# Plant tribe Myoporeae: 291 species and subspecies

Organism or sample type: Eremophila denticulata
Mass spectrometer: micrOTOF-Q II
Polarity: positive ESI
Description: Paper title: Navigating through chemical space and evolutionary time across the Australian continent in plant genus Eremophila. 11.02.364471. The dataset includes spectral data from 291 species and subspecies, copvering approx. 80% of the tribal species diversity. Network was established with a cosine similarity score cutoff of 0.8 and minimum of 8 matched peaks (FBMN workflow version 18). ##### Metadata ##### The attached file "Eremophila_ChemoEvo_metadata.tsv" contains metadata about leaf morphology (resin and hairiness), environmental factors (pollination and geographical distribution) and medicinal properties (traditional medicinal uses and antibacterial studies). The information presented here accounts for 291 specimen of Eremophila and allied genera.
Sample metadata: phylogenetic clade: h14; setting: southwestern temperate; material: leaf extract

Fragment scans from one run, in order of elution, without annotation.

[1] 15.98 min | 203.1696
| Product m/z | I |
| :-: | :-: |
| 67.0523 | 206 |
| 79.0554 | 227 |
| 91.0533 | 510 |
| 93.0712 | 237 |
| 95.0832 | 266 |
| 105.0689 | 999 |
| 109.1018 | 265 |
| 119.0878 | 634 |
| 133.0970 | 401 |
| 147.1166 | 607 |

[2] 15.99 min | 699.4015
| Product m/z | I |
| :-: | :-: |
| 221.0803 | 202 |
| 269.1904 | 242 |
| 271.1323 | 260 |
| 273.1466 | 338 |
| 285.1835 | 211 |
| 313.1795 | 868 |
| 331.1892 | 999 |
| 332.1910 | 238 |
| 333.2056 | 613 |
| 349.2028 | 278 |

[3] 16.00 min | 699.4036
| Product m/z | I |
| :-: | :-: |
| 269.1871 | 309 |
| 273.1489 | 349 |
| 285.1831 | 206 |
| 313.1800 | 912 |
| 314.1833 | 176 |
| 331.1895 | 999 |
| 332.1952 | 215 |
| 333.2063 | 548 |
| 349.1998 | 256 |
| 681.3971 | 195 |

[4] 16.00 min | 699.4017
| Product m/z | I |
| :-: | :-: |
| 269.1904 | 216 |
| 271.1346 | 260 |
| 273.1497 | 343 |
| 285.1841 | 220 |
| 313.1782 | 999 |
| 314.1860 | 255 |
| 331.1909 | 961 |
| 332.1939 | 204 |
| 333.2057 | 555 |
| 349.1988 | 281 |

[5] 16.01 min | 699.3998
| Product m/z | I |
| :-: | :-: |
| 221.0818 | 190 |
| 269.1891 | 328 |
| 271.1327 | 230 |
| 273.1466 | 349 |
| 313.1797 | 999 |
| 314.1793 | 256 |
| 331.1888 | 936 |
| 332.1946 | 169 |
| 333.2055 | 668 |
| 349.1947 | 285 |

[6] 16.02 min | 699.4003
| Product m/z | I |
| :-: | :-: |
| 269.1901 | 281 |
| 271.1354 | 251 |
| 273.1490 | 302 |
| 285.1838 | 249 |
| 313.1773 | 938 |
| 314.1815 | 258 |
| 331.1923 | 999 |
| 332.1892 | 248 |
| 333.2058 | 637 |
| 349.2032 | 270 |

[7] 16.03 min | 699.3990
| Product m/z | I |
| :-: | :-: |
| 221.0815 | 205 |
| 269.1912 | 190 |
| 273.1478 | 335 |
| 285.1816 | 220 |
| 313.1795 | 999 |
| 331.1913 | 774 |
| 332.1930 | 210 |
| 333.2045 | 557 |
| 349.1948 | 232 |
| 681.4062 | 159 |

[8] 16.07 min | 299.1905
| Product m/z | I |
| :-: | :-: |
| 109.1003 | 91 |
| 145.0708 | 72 |
| 145.1007 | 95 |
| 147.0839 | 106 |
| 161.0982 | 116 |
| 175.1083 | 86 |
| 189.1272 | 999 |
| 190.1293 | 149 |
| 201.1285 | 213 |
| 243.1366 | 88 |

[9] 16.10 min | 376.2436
| Product m/z | I |
| :-: | :-: |
| 109.1025 | 68 |
| 147.0777 | 70 |
| 161.0949 | 88 |
| 173.0927 | 63 |
| 175.1100 | 40 |
| 189.1274 | 999 |
| 190.1302 | 140 |
| 201.1242 | 176 |
| 376.2490 | 75 |

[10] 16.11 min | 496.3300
| Product m/z | I |
| :-: | :-: |
| 86.0954 | 100 |
| 104.1065 | 580 |
| 105.1091 | 50 |
| 124.9989 | 31 |
| 184.0731 | 999 |
| 185.0735 | 64 |
| 258.1122 | 39 |
| 313.2717 | 39 |
| 478.3378 | 67 |

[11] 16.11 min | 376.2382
| Product m/z | I |
| :-: | :-: |
| 109.0999 | 114 |
| 147.0780 | 59 |
| 161.0940 | 98 |
| 173.0967 | 68 |
| 175.1149 | 44 |
| 189.1272 | 999 |
| 190.1328 | 177 |
| 201.1261 | 123 |
| 205.0812 | 66 |
| 299.2035 | 43 |

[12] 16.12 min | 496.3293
| Product m/z | I |
| :-: | :-: |
| 86.0941 | 59 |
| 104.1073 | 607 |
| 105.1085 | 51 |
| 184.0730 | 999 |
| 185.0767 | 40 |
| 258.1145 | 32 |
| 478.3296 | 71 |
| 479.3342 | 53 |

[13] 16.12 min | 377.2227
| Product m/z | I |
| :-: | :-: |
| 109.1032 | 34 |
| 161.0962 | 55 |
| 173.0947 | 36 |
| 175.1044 | 50 |
| 189.1277 | 999 |
| 190.1313 | 126 |
| 201.1266 | 162 |
| 205.0899 | 90 |
| 243.1405 | 35 |
| 299.2011 | 55 |

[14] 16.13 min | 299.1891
| Product m/z | I |
| :-: | :-: |
| 109.0989 | 105 |
| 129.0728 | 64 |
| 147.0840 | 80 |
| 159.0810 | 58 |
| 161.0951 | 77 |
| 173.0981 | 113 |
| 189.1257 | 999 |
| 190.1315 | 178 |
| 201.1289 | 148 |
| 243.1366 | 76 |

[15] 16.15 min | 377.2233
| Product m/z | I |
| :-: | :-: |
| 161.0944 | 170 |
| 189.1279 | 999 |
| 190.1330 | 112 |
| 191.0725 | 85 |
| 201.1247 | 177 |
| 205.0862 | 444 |
| 206.0919 | 83 |
| 243.1469 | 111 |
| 243.1712 | 80 |
| 299.1990 | 130 |

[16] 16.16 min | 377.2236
| Product m/z | I |
| :-: | :-: |
| 161.0996 | 148 |
| 189.1272 | 682 |
| 190.1283 | 213 |
| 191.0715 | 198 |
| 201.1261 | 231 |
| 205.0850 | 999 |
| 206.0873 | 155 |
| 229.1561 | 165 |
| 243.1746 | 124 |
| 299.2041 | 283 |

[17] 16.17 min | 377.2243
| Product m/z | I |
| :-: | :-: |
| 161.0974 | 110 |
| 189.1267 | 417 |
| 191.0705 | 106 |
| 201.1284 | 140 |
| 205.0866 | 999 |
| 206.0933 | 109 |
| 229.1580 | 126 |
| 243.1681 | 121 |
| 257.1924 | 101 |
| 299.2008 | 199 |

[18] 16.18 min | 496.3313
| Product m/z | I |
| :-: | :-: |
| 86.0959 | 46 |
| 104.1067 | 652 |
| 105.1072 | 46 |
| 184.0732 | 999 |
| 185.0823 | 61 |
| 478.3287 | 73 |

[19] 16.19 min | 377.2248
| Product m/z | I |
| :-: | :-: |
| 161.0981 | 123 |
| 187.0734 | 109 |
| 189.0883 | 132 |
| 189.1277 | 267 |
| 191.0681 | 165 |
| 205.0865 | 999 |
| 206.0887 | 139 |
| 219.1027 | 133 |
| 229.1559 | 169 |
| 299.1976 | 231 |

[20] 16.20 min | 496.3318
| Product m/z | I |
| :-: | :-: |
| 86.0959 | 52 |
| 104.1064 | 606 |
| 105.1117 | 51 |
| 184.0737 | 999 |
| 185.0771 | 61 |
| 258.1101 | 31 |
| 478.3308 | 88 |
| 496.3366 | 364 |

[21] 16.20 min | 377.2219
| Product m/z | I |
| :-: | :-: |
| 161.0984 | 209 |
| 175.1128 | 102 |
| 189.1278 | 177 |
| 191.0723 | 213 |
| 205.0855 | 999 |
| 206.0947 | 179 |
| 215.1405 | 111 |
| 229.1647 | 185 |
| 243.1713 | 137 |
| 299.2025 | 256 |

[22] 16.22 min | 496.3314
| Product m/z | I |
| :-: | :-: |
| 86.0944 | 52 |
| 104.1058 | 701 |
| 105.1089 | 53 |
| 184.0737 | 999 |
| 185.0773 | 35 |
| 258.1078 | 40 |
| 478.3311 | 45 |
| 478.3541 | 54 |
| 479.3288 | 32 |

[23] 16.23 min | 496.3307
| Product m/z | I |
| :-: | :-: |
| 104.1071 | 535 |
| 105.1090 | 62 |
| 184.0729 | 999 |
| 185.0758 | 45 |
| 258.1116 | 33 |
| 478.3234 | 61 |

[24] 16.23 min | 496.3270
| Product m/z | I |
| :-: | :-: |
| 86.0953 | 57 |
| 104.1066 | 627 |
| 105.1104 | 54 |
| 184.0729 | 999 |
| 185.0784 | 48 |
| 313.2924 | 35 |
| 478.3221 | 47 |

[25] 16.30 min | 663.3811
| Product m/z | I |
| :-: | :-: |
| 205.0818 | 79 |
| 241.1249 | 86 |
| 259.1331 | 158 |
| 297.1837 | 999 |
| 298.1925 | 168 |
| 313.1935 | 106 |
| 315.1987 | 127 |
| 331.1835 | 186 |
| 645.3702 | 141 |
| 646.4160 | 75 |

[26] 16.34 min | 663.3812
| Product m/z | I |
| :-: | :-: |
| 241.1236 | 190 |
| 259.1432 | 102 |
| 295.1745 | 93 |
| 297.1853 | 999 |
| 298.1861 | 231 |
| 313.1743 | 269 |
| 315.1966 | 171 |
| 331.1865 | 189 |
| 645.3641 | 117 |
| 663.3873 | 444 |

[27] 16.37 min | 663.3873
| Product m/z | I |
| :-: | :-: |
| 241.1225 | 178 |
| 259.1327 | 327 |
| 297.1853 | 999 |
| 298.1910 | 185 |
| 313.1812 | 544 |
| 314.1925 | 214 |
| 315.1954 | 471 |
| 331.1873 | 212 |
| 645.3898 | 263 |
| 663.3954 | 324 |

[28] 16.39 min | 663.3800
| Product m/z | I |
| :-: | :-: |
| 241.1218 | 356 |
| 259.1312 | 585 |
| 269.1860 | 229 |
| 273.1489 | 257 |
| 297.1859 | 999 |
| 298.1870 | 216 |
| 313.1807 | 832 |
| 315.1967 | 377 |
| 331.1925 | 462 |
| 645.3810 | 186 |

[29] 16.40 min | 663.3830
| Product m/z | I |
| :-: | :-: |
| 205.0862 | 170 |
| 241.1236 | 277 |
| 259.1339 | 725 |
| 273.1437 | 217 |
| 297.1835 | 902 |
| 298.1847 | 281 |
| 313.1824 | 999 |
| 315.1927 | 335 |
| 331.1904 | 474 |
| 663.3797 | 288 |

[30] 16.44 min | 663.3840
| Product m/z | I |
| :-: | :-: |
| 205.0868 | 367 |
| 241.1255 | 254 |
| 259.1314 | 951 |
| 273.1457 | 281 |
| 297.1862 | 999 |
| 298.1986 | 239 |
| 313.1797 | 940 |
| 314.1820 | 351 |
| 331.1918 | 496 |
| 663.3893 | 388 |
